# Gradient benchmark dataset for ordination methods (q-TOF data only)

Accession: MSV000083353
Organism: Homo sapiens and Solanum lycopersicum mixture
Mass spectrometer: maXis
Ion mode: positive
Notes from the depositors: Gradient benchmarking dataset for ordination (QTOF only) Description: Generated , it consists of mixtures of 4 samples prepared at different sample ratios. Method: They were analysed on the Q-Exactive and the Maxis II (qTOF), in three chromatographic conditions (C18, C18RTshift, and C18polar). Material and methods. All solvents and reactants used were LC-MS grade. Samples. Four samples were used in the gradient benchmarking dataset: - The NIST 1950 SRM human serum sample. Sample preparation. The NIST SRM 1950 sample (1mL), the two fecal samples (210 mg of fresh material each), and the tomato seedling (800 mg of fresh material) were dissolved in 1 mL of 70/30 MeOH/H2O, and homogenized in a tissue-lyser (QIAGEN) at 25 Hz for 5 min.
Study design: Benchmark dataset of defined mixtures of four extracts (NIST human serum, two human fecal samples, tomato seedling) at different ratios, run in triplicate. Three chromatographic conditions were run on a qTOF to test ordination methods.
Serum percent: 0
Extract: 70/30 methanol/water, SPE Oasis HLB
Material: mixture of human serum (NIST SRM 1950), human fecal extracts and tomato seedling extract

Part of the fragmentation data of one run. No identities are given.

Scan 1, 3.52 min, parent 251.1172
194.050 7.05; 184.046 5.55; 183.052 10.65; 182.049 100.00; 167.026 5.87; 165.023 22.24; 152.060 4.63; 149.999 2.86; 135.048 4.17; 134.047 44.34; 107.035 2.84

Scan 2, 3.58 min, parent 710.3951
710.390 100.00; 708.430 6.35; 622.046 6.65; 587.304 5.86; 586.309 23.77; 585.303 44.43; 583.350 7.92; 553.243 6.74; 474.165 5.91; 460.225 10.24; 318.170 6.05; 305.183 5.66; 293.126 22.49; 217.132 6.40

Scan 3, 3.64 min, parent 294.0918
222.050 27.73; 221.053 9.11; 220.053 88.38; 192.059 12.05; 185.085 13.10; 184.075 13.06; 177.009 8.73; 157.091 8.50; 151.015 18.71; 150.020 12.95; 149.016 100.00; 140.052 7.34; 116.061 7.97; 115.054 9.47

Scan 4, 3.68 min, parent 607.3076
573.333 6.63; 572.328 50.73; 571.323 100.00; 480.128 13.54; 449.260 10.77; 448.257 42.94; 447.248 33.35; 446.240 52.34; 323.170 33.59; 322.164 41.38; 321.156 31.37; 202.086 6.86; 166.085 6.88; 148.074 9.41

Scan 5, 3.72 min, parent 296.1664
290.126 29.64; 273.123 37.96; 271.146 34.96; 270.138 27.08; 252.129 27.29; 240.122 34.33; 239.124 45.85; 227.120 36.04; 212.124 29.42; 211.124 70.36; 197.109 100.00; 184.098 29.42; 178.084 28.37; 166.088 26.86

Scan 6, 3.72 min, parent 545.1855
545.182 7.55; 528.174 2.21; 527.171 4.41; 510.162 4.95; 509.159 12.54; 425.267 16.42; 424.256 7.06; 390.103 3.31; 389.102 16.76; 377.100 6.19; 301.188 2.27; 300.183 100.00; 299.175 52.88; 269.044 2.35

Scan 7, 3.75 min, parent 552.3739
550.346 2.32; 549.341 4.32; 428.280 5.07; 427.277 30.59; 426.274 100.00; 425.264 4.24; 424.257 3.16; 303.195 2.02; 302.194 15.00; 301.190 68.75; 300.182 28.88; 299.176 14.34; 166.087 2.64; 126.090 2.19

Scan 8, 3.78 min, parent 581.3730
550.347 16.43; 549.343 54.39; 426.266 13.29; 425.262 31.08; 424.257 100.00; 423.247 19.09; 422.242 38.92; 408.226 5.62; 394.213 6.07; 301.187 16.59; 300.182 72.12; 299.176 29.00; 257.163 23.24; 245.169 10.13

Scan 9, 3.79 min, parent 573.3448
573.344 42.58; 490.189 27.29; 462.199 13.05; 449.257 17.96; 448.255 100.00; 361.109 22.33; 324.177 19.79; 323.172 47.14; 251.065 17.02; 239.077 13.35; 225.055 22.33; 208.095 28.64; 192.102 21.20; 189.053 18.13

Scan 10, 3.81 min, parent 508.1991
446.327 12.78; 428.313 7.91; 303.126 34.33; 286.116 15.58; 285.113 74.71; 273.222 7.96; 232.094 9.41; 188.069 14.33; 166.057 11.44; 165.056 100.00; 159.089 6.52; 153.050 13.68; 133.064 38.75; 105.071 10.20

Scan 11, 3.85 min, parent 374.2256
333.948 7.40; 297.996 6.73; 290.933 6.37; 270.972 5.90; 251.151 17.96; 250.145 100.00; 249.138 79.20; 247.940 7.45; 236.128 15.42; 235.121 45.02; 222.105 9.26; 221.104 35.96; 220.100 13.24; 206.083 9.99

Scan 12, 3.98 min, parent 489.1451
473.342 12.56; 472.343 21.22; 470.288 15.86; 430.332 100.00; 414.268 12.33; 413.323 14.46; 413.273 28.05; 412.325 18.43; 383.296 39.43; 273.223 41.41; 255.213 24.52; 187.149 13.80; 165.088 12.33; 161.130 15.72

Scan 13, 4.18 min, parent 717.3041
715.499 28.56; 715.356 88.56; 581.275 47.14; 580.280 100.00; 407.236 35.71; 404.221 40.85; 365.095 32.56; 337.098 31.70; 270.081 28.84; 226.153 35.99; 211.135 31.99; 209.134 32.27; 161.065 37.99; 137.075 31.42

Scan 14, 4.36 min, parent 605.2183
605.211 3.51; 482.136 4.26; 481.132 28.78; 480.129 100.00; 479.121 9.12; 478.111 2.38; 407.100 3.18; 406.091 8.57; 315.052 15.48; 289.151 3.09; 126.094 4.83

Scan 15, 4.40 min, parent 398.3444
398.342 100.00; 98.096 0.70

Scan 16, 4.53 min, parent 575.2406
575.237 9.00; 453.158 9.52; 451.160 24.04; 450.157 68.16; 449.145 10.38; 331.104 23.05; 330.096 100.00; 312.087 16.67; 285.079 8.54; 270.081 11.23; 255.106 9.91; 172.070 8.60; 166.067 9.39; 95.088 8.14

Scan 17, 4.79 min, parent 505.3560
505.350 12.07; 503.339 6.53; 383.284 3.55; 382.284 9.68; 381.277 24.71; 380.270 22.01; 297.159 2.27; 258.204 2.74; 257.198 21.44; 256.192 100.00; 255.187 91.99; 241.169 9.03; 227.154 2.56; 201.159 2.77

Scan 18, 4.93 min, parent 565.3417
563.367 7.19; 441.265 10.24; 440.263 16.56; 292.169 19.03; 291.171 100.00; 276.183 7.59; 273.161 32.59; 263.152 8.11; 256.132 8.28; 247.188 8.17; 245.175 8.22; 180.101 28.05; 150.092 17.65; 122.098 21.97

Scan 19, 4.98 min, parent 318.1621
243.076 8.47; 242.068 61.57; 240.057 12.45; 225.059 9.33; 224.060 55.08; 206.049 40.89; 204.039 11.45; 188.033 8.67; 181.103 24.68; 180.101 100.00; 173.135 8.27; 138.093 26.15; 136.111 10.52; 120.083 14.43

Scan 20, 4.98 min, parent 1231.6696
1231.661 39.67; 637.326 4.83; 636.313 31.49; 635.314 100.00; 633.296 3.38; 511.233 11.74; 510.228 37.89; 457.221 4.34; 456.217 13.51; 367.154 7.67; 349.141 7.53; 173.078 2.85; 155.072 8.53; 141.053 4.26

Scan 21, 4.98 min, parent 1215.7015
637.341 2.87; 621.347 6.55; 620.349 32.37; 619.346 100.00; 617.327 3.23; 328.173 4.24; 327.166 17.08; 316.168 10.30; 315.168 35.99; 213.113 2.49; 205.104 3.68; 202.084 8.81; 173.082 3.78; 155.070 4.54

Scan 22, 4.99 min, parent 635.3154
633.468 7.29; 510.221 19.26; 457.225 8.56; 456.216 20.10; 368.159 23.05; 367.156 100.00; 350.149 10.34; 349.143 81.74; 343.126 10.29; 332.142 8.82; 331.137 20.15; 213.163 7.93; 181.098 9.29; 180.103 11.18

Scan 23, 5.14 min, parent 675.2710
675.266 100.00; 662.239 6.30; 661.250 9.85; 660.242 15.03; 657.251 1.90; 645.251 6.46; 644.244 5.07; 643.239 5.54; 618.220 3.64; 617.220 2.93; 557.204 2.09; 556.184 2.15; 555.190 5.58; 497.170 2.08

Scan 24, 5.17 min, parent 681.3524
679.261 5.19; 678.268 11.68; 647.250 4.61; 646.245 5.29; 453.196 4.67; 380.160 4.06; 379.161 19.42; 378.152 100.00; 377.147 23.63; 244.092 5.50; 243.092 19.46; 210.106 4.27; 205.052 3.87; 150.053 3.93

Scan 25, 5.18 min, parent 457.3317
457.327 100.00; 384.295 3.31; 236.115 3.63; 213.167 4.71; 197.136 3.28; 189.159 3.77; 188.155 3.52; 165.093 4.21; 159.118 3.99; 149.091 3.50; 147.117 6.63; 123.114 4.96; 119.084 3.33; 93.072 4.13

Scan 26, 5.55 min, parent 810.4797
810.476 30.83; 439.359 4.54; 393.353 6.22; 377.267 4.26; 372.126 22.69; 356.123 5.60; 355.119 13.81; 354.117 100.00; 285.237 5.06; 205.196 12.18; 201.169 9.63; 196.096 26.54; 178.088 9.19; 137.132 6.56

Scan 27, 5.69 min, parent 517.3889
517.387 100.00; 515.368 21.91; 515.331 20.10; 499.340 9.77; 499.312 7.40; 473.289 7.85; 465.249 13.44; 457.326 12.31; 448.232 18.80; 447.241 29.42; 429.234 19.20; 411.216 10.39; 353.286 7.23; 131.085 8.25

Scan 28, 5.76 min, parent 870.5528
622.028 4.98; 617.234 9.70; 448.242 14.50; 445.292 8.75; 437.191 5.09; 427.260 10.29; 426.258 37.74; 408.254 18.20; 405.202 7.87; 365.208 6.48; 286.250 18.27; 285.242 100.00; 254.245 6.96; 216.065 13.77

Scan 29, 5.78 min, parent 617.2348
617.226 100.00; 558.011 6.98; 540.004 12.02; 475.990 5.60; 391.212 8.22; 375.025 11.58; 335.190 23.94; 317.180 30.71; 301.990 5.84; 300.991 46.07; 282.978 36.74; 264.968 12.34; 246.958 6.76; 201.010 8.02

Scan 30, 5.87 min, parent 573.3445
573.345 19.98; 514.391 5.48; 448.255 8.89; 327.169 17.91; 325.154 9.03; 316.166 5.68; 315.168 88.09; 281.164 8.61; 269.170 8.06; 203.090 12.54; 202.085 100.00; 155.068 4.55; 148.073 15.19; 146.060 14.95
